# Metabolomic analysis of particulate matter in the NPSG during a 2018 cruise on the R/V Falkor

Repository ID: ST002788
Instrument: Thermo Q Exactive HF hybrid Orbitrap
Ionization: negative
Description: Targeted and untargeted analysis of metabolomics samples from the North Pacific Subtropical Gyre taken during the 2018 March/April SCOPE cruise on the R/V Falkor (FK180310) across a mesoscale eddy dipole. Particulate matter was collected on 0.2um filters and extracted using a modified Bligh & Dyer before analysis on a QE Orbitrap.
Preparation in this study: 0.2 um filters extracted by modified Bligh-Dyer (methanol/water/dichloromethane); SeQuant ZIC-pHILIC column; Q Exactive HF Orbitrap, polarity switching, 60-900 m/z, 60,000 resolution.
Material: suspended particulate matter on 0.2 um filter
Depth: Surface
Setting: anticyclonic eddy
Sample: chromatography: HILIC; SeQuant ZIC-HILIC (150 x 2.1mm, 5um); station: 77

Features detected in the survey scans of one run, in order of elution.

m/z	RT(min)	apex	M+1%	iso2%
177.078	21.33	3.1e5	-	-
561.321	21.33	2.4e5	-	-
225.968	21.33	2.0e5	-	-
337.390	21.35	4.7e5	-	-
774.752	21.35	2.2e5	-	-
704.766	21.36	4.6e5	-	-
246.942	21.36	4.3e5	-	-
507.334	21.36	4.2e5	-	-
667.286	21.36	3.0e5	-	-
243.919	21.36	2.4e5	-	-
794.730	21.37	6.5e5	-	-
641.781	21.37	5.2e5	-	-
727.251	21.37	4.4e5	-	-
885.695	21.37	3.8e5	-	-
328.879	21.37	3.6e5	-	-
865.372	21.37	3.1e5	-	-
227.948	21.37	3.0e5	-	-
720.267	21.37	3.0e5	-	-
239.930	21.37	2.7e5	-	-
207.953	21.37	2.6e5	-	-
273.925	21.37	2.5e5	-	-
81.014	21.37	2.3e5	-	-
190.943	21.39	6.6e5	-	-
689.437	21.39	6.0e5	-	-
808.061	21.39	5.6e5	-	-
788.734	21.39	4.1e5	-	-
739.429	21.39	3.7e5	-	-
293.920	21.39	3.6e5	-	-
644.299	21.39	3.2e5	-	-
87.008	21.39	3.0e5	-	-
115.075	21.39	2.9e5	-	-
75.008	21.39	2.4e5	-	-
668.764	21.40	6.4e5	-	-
277.925	21.40	5.6e5	-	-
702.098	21.40	4.0e5	-	-
757.747	21.40	3.8e5	-	-
310.935	21.40	3.4e5	-	-
185.975	21.40	2.7e5	-	-
139.975	21.40	2.4e5	-	-
202.073	21.40	2.3e5	-	-
715.756	21.42	6.7e5	-	-
376.869	21.42	5.9e5	-	-
356.375	21.42	5.6e5	-	-
514.820	21.42	5.6e5	-	-
760.083	21.42	4.8e5	-	-
363.860	21.42	4.5e5	-	-
641.282	21.42	4.1e5	-	-
761.252	21.42	3.9e5	-	-
443.355	21.42	3.4e5	-	-
458.833	21.42	3.4e5	-	-
860.382	21.42	2.7e5	-	-
728.762	21.42	2.3e5	-	-
747.091	21.42	2.1e5	-	-
754.732	21.42	2.1e5	-	-
393.876	21.42	1.7e5	-	-
825.060	21.43	6.0e5	-	-
417.856	21.43	5.5e5	-	-
874.701	21.43	2.6e5	-	-
617.778	21.43	2.4e5	-	-
72.969	21.43	2.1e5	-	-
186.078	21.43	1.9e5	-	-
137.035	21.45	3.2e5	-	-
383.856	21.45	3.1e5	-	-
469.824	21.45	3.0e5	-	-
90.009	21.45	2.1e5	-	-
694.266	21.46	6.8e5	-	-
787.720	21.46	4.9e5	-	-
716.757	21.46	4.5e5	-	-
342.883	21.46	4.1e5	-	-
841.707	21.46	3.5e5	-	-
588.300	21.46	3.3e5	-	-
82.040	21.46	3.3e5	-	-
206.911	21.46	3.3e5	-	-
564.798	21.46	3.3e5	-	-
735.744	21.46	3.2e5	-	-
485.855	21.46	3.2e5	-	-
376.907	21.46	3.0e5	-	-
568.304	21.46	2.8e5	-	-
61.987	21.46	2.5e5	-	-
777.759	21.46	2.0e5	-	-
663.274	21.46	1.8e5	-	-
591.315	21.46	1.6e5	-	-
60.870	21.48	6.2e5	-	-
352.868	21.48	3.7e5	-	-
227.348	21.48	3.3e5	-	-
545.819	21.48	3.1e5	-	-
99.019	21.48	2.2e5	-	-
61.009	21.48	2.2e5	-	-
69.008	21.48	1.6e5	-	-
93.008	21.48	1.6e5	-	-
99.005	21.48	1.5e5	-	-
145.978	21.49	6.7e5	-	-
302.891	21.49	5.9e5	-	-
681.753	21.49	5.2e5	-	-
284.898	21.49	4.8e5	-	-
418.841	21.49	4.7e5	-	-
312.876	21.49	4.0e5	-	-
651.784	21.49	4.0e5	-	-
630.772	21.49	3.4e5	-	-
765.412	21.49	3.4e5	-	-
670.762	21.49	3.2e5	-	-
800.229	21.49	3.0e5	-	-
108.019	21.49	2.6e5	-	-
112.985	21.49	2.1e5	-	-
694.092	21.49	2.1e5	-	-
93.033	21.49	1.8e5	-	-
101.034	21.49	1.3e5	-	-
409.855	21.51	5.9e5	-	-
255.233	21.51	2.1e5	-	-
